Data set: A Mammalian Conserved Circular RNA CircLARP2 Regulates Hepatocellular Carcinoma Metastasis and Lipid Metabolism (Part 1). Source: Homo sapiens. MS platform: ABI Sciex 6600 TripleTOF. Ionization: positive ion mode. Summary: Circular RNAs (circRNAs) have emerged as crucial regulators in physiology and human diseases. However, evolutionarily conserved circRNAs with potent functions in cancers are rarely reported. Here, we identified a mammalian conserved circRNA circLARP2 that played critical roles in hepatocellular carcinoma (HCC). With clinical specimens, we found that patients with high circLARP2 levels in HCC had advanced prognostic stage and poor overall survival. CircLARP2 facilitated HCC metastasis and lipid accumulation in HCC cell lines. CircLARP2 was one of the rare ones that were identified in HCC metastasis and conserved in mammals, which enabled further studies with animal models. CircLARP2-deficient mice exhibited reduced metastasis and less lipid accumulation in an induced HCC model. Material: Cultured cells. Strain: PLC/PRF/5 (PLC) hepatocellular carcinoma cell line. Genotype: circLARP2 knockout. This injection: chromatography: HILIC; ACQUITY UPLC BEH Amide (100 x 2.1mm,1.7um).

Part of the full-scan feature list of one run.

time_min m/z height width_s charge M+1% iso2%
13.77 1789.439 2.4e6 3 1 88 -
13.77 1201.073 2.3e6 4 - - -
13.77 643.602 1.9e6 5 - - -
13.79 814.671 8.2e6 9 - - -
13.79 920.708 7.7e6 11 1 47 -
13.79 866.660 6.8e6 6 - - -
13.79 1685.383 5.0e6 9 - - -
13.79 614.572 5.0e6 7 - - -
13.79 1434.214 4.1e6 4 1 95 -
13.79 1687.387 3.6e6 9 1 41 -
13.79 914.701 2.6e6 5 - - -
13.79 1138.816 2.5e6 8 - - -
13.79 661.517 2.0e6 3 - - -
13.80 226.120 2.1e6 6 - - -
13.81 1243.022 4.9e6 10 - - -
13.82 1659.368 5.4e6 7 1 93 -
13.82 1686.389 5.4e6 9 - - -
13.82 914.617 3.3e6 12 - - -
13.84 797.689 1.5e7 8 - - -
13.84 894.693 1.0e7 11 1 59 -
13.84 1650.366 3.6e6 6 1 56 -
13.84 703.575 1.9e6 7 - - -
13.86 1642.382 6.9e6 7 1 61 -
13.86 367.320 5.6e6 12 1 37 -
13.86 1655.383 2.7e6 8 1 153 -
13.86 843.663 2.6e6 11 - - -
13.86 1243.521 2.5e6 9 - - -
13.87 1652.372 1.2e7 8 1 149 80
13.87 339.289 9.5e6 9 1 17 -
13.87 631.564 8.1e6 10 1 44 -
13.87 1641.881 7.3e6 6 1 80 -
13.87 835.174 6.5e6 11 - - -
13.87 1242.017 3.3e6 7 2 179 -
13.87 1234.532 3.1e6 4 2 113 -
13.87 842.157 2.9e6 8 2 161 -
13.89 1652.875 9.5e6 6 2 183 -
13.89 666.603 7.4e6 8 1 47 -
13.89 640.585 5.6e6 13 1 34 -
13.89 803.669 2.0e6 9 - - -
13.90 1460.230 3.3e6 4 1 84 -
13.90 1486.249 1.8e6 5 1 82 -
13.92 853.653 2.2e7 11 1 56 24
13.92 1245.026 7.4e6 7 2 185 -
13.92 778.607 6.8e6 14 1 53 -
13.92 790.667 4.1e6 9 1 65 -
13.92 810.678 3.4e6 5 1 61 -
13.92 564.543 2.2e6 6 - - -
13.92 869.167 2.2e6 7 - - -
13.92 744.588 2.0e6 14 - - -
13.92 708.510 1.6e6 11 - - -
13.93 645.542 9.8e6 7 1 43 -
13.93 866.660 7.4e6 6 1 53 41
13.93 855.701 5.6e6 9 1 24 -
13.93 618.618 3.5e6 5 - - -
13.93 1279.521 1.9e6 5 - - -
13.93 1276.012 1.8e6 5 - - -
13.93 768.588 1.7e6 7 - - -
13.94 603.531 1.2e7 7 1 43 -
13.94 636.628 6.9e6 6 1 48 -
13.94 899.652 2.6e6 10 1 71 -
13.94 786.635 2.3e6 8 - - -
13.94 850.671 2.3e6 5 - - -
13.94 838.183 2.2e6 5 - - -
13.94 918.692 2.0e6 7 1 61 -
13.94 1150.819 1.8e6 6 - - -
13.96 905.667 6.3e6 8 1 52 -
13.96 864.700 2.4e6 8 1 26 -
13.96 876.681 1.8e6 6 - - -
13.96 1172.800 1.6e6 4 - - -
13.98 671.558 1.0e7 8 1 45 9
13.98 629.547 4.6e6 5 - - -
13.98 782.566 3.0e6 8 1 42 -
13.98 658.610 2.0e6 5 1 39 -
13.98 687.531 2.0e6 7 1 46 -
13.99 610.613 4.8e6 6 1 42 -
13.99 592.602 1.7e6 7 1 42 -
14.01 580.602 3.0e6 6 1 41 -
14.01 697.573 2.7e6 6 1 50 -
14.01 866.699 2.3e6 11 1 60 -
14.02 823.675 1.6e6 12 - - -
14.04 638.642 1.8e6 7 - - -
14.05 693.688 1.2e7 8 1 54 -
14.05 988.765 4.3e6 7 1 63 33
14.05 692.618 1.5e6 10 1 69 -
14.06 282.279 1.5e7 11 1 24 -
14.06 686.584 1.4e7 8 1 48 16
14.06 600.607 1.3e7 7 1 52 -
14.06 828.646 1.1e7 7 1 55 15
14.06 735.732 6.2e6 6 1 45 -
14.06 692.665 5.1e6 9 - - -
14.06 1010.747 3.2e6 6 - - -
14.06 970.753 3.0e6 6 - - -
14.06 1341.307 3.0e6 5 1 59 36
14.06 646.647 2.8e6 7 - - -
14.06 688.629 2.3e6 9 - - -
14.06 647.651 2.0e6 7 - - -
14.06 773.654 1.6e6 9 - - -
14.08 1296.249 1.9e7 5 1 92 48
14.08 820.700 1.5e7 7 1 61 16
14.08 976.764 1.3e7 6 1 49 21
14.08 838.714 9.9e6 5 1 56 19
14.08 652.659 9.5e6 6 1 44 13
14.08 749.748 7.6e6 7 1 60 17
14.08 658.649 7.3e6 7 1 52 13
14.08 998.746 7.1e6 5 1 59 22
14.08 721.717 6.5e6 7 1 63 -
14.08 732.585 2.8e6 7 1 52 -
14.08 687.627 2.8e6 9 - - -
14.08 878.660 2.3e6 5 1 37 -
14.08 266.284 2.0e6 8 - - -
14.09 860.693 1.2e7 6 1 59 19
14.09 1367.912 2.2e6 8 1 66 38
14.10 266.275 2.1e6 9 - - -
14.10 824.688 1.9e6 16 - - -
14.10 1389.895 1.5e6 4 1 76 -
14.12 1292.215 1.8e7 6 1 90 43
14.12 802.630 8.9e6 9 1 55 20
14.12 1482.298 6.8e6 10 1 102 61
14.12 1270.233 6.1e6 6 1 108 34
14.12 661.611 3.7e6 9 1 42 -
14.12 723.730 2.4e6 10 1 51 -
14.12 1460.307 1.6e6 7 - - -
14.14 636.627 6.0e6 8 1 42 -
14.14 252.268 4.4e6 11 - - -
14.14 660.567 2.8e6 8 1 58 -
14.15 667.673 5.1e6 6 1 51 -
14.15 1244.218 5.0e6 4 1 81 29
14.15 574.591 4.8e6 7 1 56 -
14.15 695.697 2.0e6 13 - - -
14.15 709.716 1.8e6 5 1 49 -
14.16 1266.200 1.4e7 5 1 79 40
14.16 843.730 8.2e6 8 1 51 19
14.16 666.650 4.4e6 5 - - -
14.16 711.628 3.4e6 7 1 58 -
14.16 1434.300 2.5e6 5 1 94 52
14.16 865.607 1.9e6 7 - - -
14.16 773.622 1.7e6 15 - - -
14.18 1646.368 2.1e7 6 1 112 54
14.18 857.754 1.6e7 6 1 53 17
14.18 850.652 1.5e7 9 1 50 101
14.18 1456.283 1.2e7 6 1 105 60
14.18 651.646 1.1e7 8 - - -
14.18 656.633 1.0e7 8 1 47 -
14.18 1624.386 9.3e6 5 1 88 56
14.18 602.622 4.4e6 6 1 46 -
14.18 905.717 3.5e6 7 - - -
14.18 236.237 3.4e6 7 - - -
14.18 896.651 3.2e6 8 1 51 -
14.18 856.736 2.2e6 5 - - -
14.18 913.815 2.0e6 6 1 60 -
14.18 923.727 1.8e6 10 - - -
14.18 1664.348 1.6e6 5 - - -
14.18 368.388 1.5e6 12 - - -
14.21 674.643 3.4e6 8 1 48 -
14.22 854.698 1.9e7 12 1 56 -
14.22 884.709 1.4e7 10 1 66 -
14.22 988.764 7.0e6 7 1 69 24
14.22 880.714 6.1e6 9 1 45 -
14.22 904.714 6.0e6 7 - - -
14.22 646.648 4.1e6 7 1 42 -
14.22 671.559 3.0e6 7 1 44 -
14.22 832.676 2.6e6 11 1 70 -
14.22 922.723 2.2e6 10 - - -
14.22 696.625 2.2e6 10 1 39 -
14.23 1010.747 3.9e6 7 1 55 23
14.23 970.754 3.8e6 6 1 72 18
14.25 839.695 1.5e7 9 1 48 -
14.27 262.252 1.5e7 7 1 22 -
14.27 1318.231 1.4e7 7 1 87 44
14.27 693.688 5.1e6 7 - - -
14.27 600.607 3.0e6 7 - - -
14.27 735.731 2.6e6 7 1 49 -
14.27 280.263 2.6e6 7 1 20 -
14.27 886.715 2.3e6 11 - - -
14.27 1296.248 2.2e6 6 1 100 38
14.27 803.671 2.1e6 13 - - -
14.27 721.717 2.1e6 7 1 57 -
14.27 654.639 2.0e6 10 1 51 -
14.28 686.583 9.0e6 7 1 42 16
14.28 692.665 3.8e6 8 - - -
14.28 749.748 2.6e6 7 1 54 14
14.28 1239.153 1.8e6 7 1 82 38
14.31 934.289 3.4e6 7 1 88 83
14.31 1205.859 1.9e6 7 1 72 -
14.31 876.680 1.9e6 15 1 52 -
14.33 828.683 2.3e7 15 - - -
14.33 858.692 8.1e6 17 1 60 -
14.33 1227.841 2.8e6 7 1 80 30
14.33 933.269 1.7e6 7 - - -
14.34 697.574 1.6e6 7 - - -
14.36 851.698 1.4e7 10 1 57 16
14.36 685.574 2.4e6 8 - - -
14.36 919.687 1.7e6 10 1 57 -
14.37 490.498 2.5e6 7 1 35 -
14.37 659.558 2.2e6 11 - - -
14.37 878.696 1.6e6 14 1 55 -
14.41 1186.815 3.3e6 7 1 66 25
14.41 1164.833 2.9e6 7 1 64 28
14.44 672.625 2.5e7 7 1 47 11
14.44 804.683 1.3e7 11 1 51 14
